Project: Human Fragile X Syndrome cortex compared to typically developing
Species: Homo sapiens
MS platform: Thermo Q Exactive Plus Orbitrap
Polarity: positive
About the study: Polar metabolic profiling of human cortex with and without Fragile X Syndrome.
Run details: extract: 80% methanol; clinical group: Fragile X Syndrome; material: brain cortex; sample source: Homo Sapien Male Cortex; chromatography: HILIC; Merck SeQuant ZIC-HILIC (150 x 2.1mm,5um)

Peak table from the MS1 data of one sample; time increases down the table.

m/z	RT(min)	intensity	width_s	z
140.068	5.74	2.0e5	47	-
388.342	5.74	1.8e5	98	-
270.085	5.74	1.1e5	23	-
120.088	5.74	8.7e4	10	-
140.011	5.74	7.9e4	56	-
257.147	5.76	3.0e5	21	-
217.097	5.76	1.8e5	14	-
292.102	5.76	1.3e5	20	-
184.064	5.76	9.5e4	11	-
357.188	5.76	6.3e4	13	-
248.096	5.79	3.4e5	23	-
328.136	5.79	3.0e5	32	-
359.103	5.79	1.4e5	29	-
151.057	5.79	1.3e5	23	-
137.099	5.79	1.1e5	23	-
156.065	5.79	9.8e4	36	-
164.092	5.79	9.1e4	23	-
166.097	5.79	7.5e4	17	-
308.047	5.81	6.1e5	30	-
106.087	5.81	2.0e5	23	-
567.136	5.81	1.2e5	20	-
134.031	5.81	1.1e5	17	-
313.176	5.81	9.1e4	13	-
188.128	5.83	4.1e5	30	-
151.058	5.83	3.1e5	11	-
310.059	5.83	1.1e5	24	-
372.151	5.83	1.0e5	24	-
443.152	5.86	3.6e5	14	-
274.092	5.86	1.7e5	20	-
288.192	5.86	1.3e5	20	-
118.069	5.86	1.3e5	23	-
342.177	5.86	1.2e5	23	-
213.094	5.86	1.1e5	105	-
105.037	5.86	9.9e4	20	-
85.011	5.86	9.3e4	17	-
657.234	5.86	8.0e4	13	-
118.073	5.88	5.1e5	11	-
561.156	5.88	3.5e5	23	-
118.100	5.88	2.8e5	10	-
137.029	5.88	2.0e5	9	-
269.211	5.88	1.5e5	35	-
581.133	5.88	1.3e5	7	-
118.063	5.88	1.1e5	26	-
186.149	5.88	8.9e4	17	-
240.142	5.88	8.6e4	51	-
142.123	5.88	8.5e4	71	-
132.081	5.90	2.3e5	17	-
502.157	5.90	2.1e5	33	-
150.052	5.90	1.8e5	14	-
118.103	5.90	1.6e5	20	-
316.223	5.90	1.1e5	31	-
177.134	5.90	9.8e4	36	-
213.160	5.90	9.0e4	83	-
559.168	5.90	7.8e4	11	-
338.341	5.90	7.3e4	12	-
105.001	5.90	6.7e4	10	-
284.961	5.90	6.3e4	36	-
92.037	5.93	4.6e5	160	-
87.027	5.93	3.8e5	17	-
309.041	5.93	3.2e5	32	-
126.066	5.93	2.9e5	19	-
150.065	5.93	1.8e5	13	-
170.060	5.93	1.7e5	14	-
193.134	5.93	9.3e4	59	-
161.096	5.93	7.5e4	10	-
134.118	5.93	6.8e4	43	-
89.060	5.93	6.5e4	42	-
118.066	5.95	4.2e5	23	-
144.081	5.95	3.4e5	20	-
258.108	5.95	1.5e5	27	-
294.181	5.95	1.3e5	33	-
292.066	5.95	9.7e4	27	-
132.089	5.95	8.3e4	69	-
171.076	5.95	7.8e4	36	-
112.087	5.95	6.0e4	19	-
357.249	5.95	5.7e4	13	-
154.072	5.98	1.1e5	12	-
159.092	6.00	3.4e5	20	-
227.079	6.00	2.9e5	14	-
273.090	6.00	2.2e5	29	-
178.086	6.00	1.9e5	25	-
249.061	6.00	1.2e5	14	-
172.112	6.00	1.0e5	36	-
385.255	6.00	1.0e5	17	-
194.022	6.00	1.0e5	17	-
83.050	6.00	7.3e4	53	-
513.176	6.00	6.9e4	14	-
115.054	6.00	5.2e4	10	-
172.060	6.02	2.4e5	14	-
512.158	6.02	1.0e5	12	-
144.077	6.02	9.6e4	13	-
243.053	6.02	9.1e4	10	-
115.087	6.02	8.2e4	40	-
129.066	6.02	6.5e4	17	-
110.060	6.02	5.9e4	12	-
534.155	6.05	2.3e5	16	-
124.059	6.05	1.2e5	136	-
211.069	6.05	1.0e5	17	-
212.087	6.05	9.9e4	16	-
212.106	6.05	8.5e4	16	-
200.128	6.05	8.0e4	16	-
428.275	6.05	7.3e4	51	-
286.958	6.05	6.1e4	20	-
194.102	6.07	3.0e5	33	-
130.032	6.07	2.6e5	30	-
161.092	6.07	2.1e5	23	-
322.187	6.07	1.8e5	23	-
112.022	6.07	1.5e5	22	-
174.076	6.07	4.6e4	12	-
367.143	6.10	1.0e5	26	-
148.043	6.10	6.1e4	33	-
365.207	6.10	5.7e4	14	-
215.223	6.10	4.6e4	14	-
158.027	6.12	5.8e5	20	-
512.175	6.12	3.1e5	19	-
307.165	6.12	2.7e5	22	-
217.155	6.12	1.8e5	39	-
175.108	6.12	1.7e5	25	-
192.050	6.12	1.1e5	22	-
270.074	6.12	1.1e5	26	-
246.108	6.14	4.4e5	22	1
106.050	6.14	2.6e5	14	-
128.954	6.14	8.6e4	25	-
156.150	6.14	6.4e4	30	-
688.319	6.14	6.3e4	13	-
170.081	6.14	6.0e4	13	-
176.092	6.17	1.8e5	42	-
267.155	6.17	1.4e5	29	-
509.160	6.17	1.3e5	19	-
688.593	6.17	1.2e5	7	-
119.086	6.19	5.2e5	105	1
222.097	6.19	5.0e5	36	-
148.060	6.19	2.8e5	22	-
284.160	6.19	1.5e5	26	-
757.351	6.19	1.1e5	12	-
112.047	6.19	9.5e4	16	-
136.043	6.19	9.5e4	16	-
173.128	6.19	5.9e4	20	-
120.081	6.22	4.3e5	13	-
190.107	6.22	3.8e5	72	-
220.118	6.22	2.7e5	9	-
173.042	6.22	2.6e5	17	-
291.047	6.22	2.0e5	27	-
113.048	6.22	1.6e5	19	-
150.078	6.22	1.6e5	19	-
658.741	6.22	1.5e5	12	-
658.567	6.22	1.2e5	13	-
95.024	6.22	1.2e5	19	-
631.169	6.22	1.2e5	10	-
131.162	6.22	1.1e5	33	-
168.069	6.22	1.1e5	23	-
188.176	6.22	8.9e4	69	-
277.199	6.22	8.0e4	75	-
172.170	6.22	7.7e4	49	-
86.006	6.22	7.2e4	33	-
108.045	6.22	6.7e4	19	-
94.040	6.22	6.4e4	10	-
500.199	6.22	6.3e4	9	-
82.066	6.22	4.7e4	12	-
124.112	6.22	4.6e4	20	-
96.081	6.24	4.7e5	158	-
205.118	6.24	4.5e5	19	-
297.106	6.24	1.7e5	25	-
100.051	6.24	9.1e4	22	-
205.082	6.24	6.4e4	13	-
130.061	6.24	6.3e4	12	-
139.050	6.27	5.0e5	26	-
144.066	6.27	3.8e5	41	-
357.151	6.27	1.7e5	19	-
96.045	6.27	1.7e5	46	-
455.180	6.27	1.6e5	17	-
688.501	6.27	1.3e5	10	-
75.027	6.27	1.3e5	22	-
101.108	6.27	6.7e4	19	-
295.129	6.27	6.5e4	16	-
406.193	6.27	6.0e4	19	-
146.980	6.29	4.7e5	10	-
125.071	6.29	3.9e5	25	-
282.049	6.29	3.2e5	26	-
757.250	6.29	1.3e5	16	-
721.380	6.29	1.2e5	14	-
211.200	6.29	9.8e4	43	-
125.108	6.29	9.6e4	55	-
477.162	6.29	8.7e4	28	-
183.149	6.29	8.3e4	52	-
289.176	6.29	6.7e4	22	-
187.037	6.29	6.1e4	13	-
110.060	6.29	5.7e4	13	-
164.128	6.29	5.3e4	20	-
170.118	6.29	4.7e4	16	-
115.123	6.31	6.0e5	229	1
170.970	6.31	2.3e5	22	-
185.165	6.31	2.1e5	35	-
757.300	6.31	1.4e5	14	-
721.287	6.31	1.3e5	23	-
757.402	6.31	9.5e4	14	-
230.113	6.31	7.7e4	20	-
72.045	6.31	6.4e4	13	-
313.079	6.31	5.6e4	12	-
184.181	6.34	4.2e5	158	-
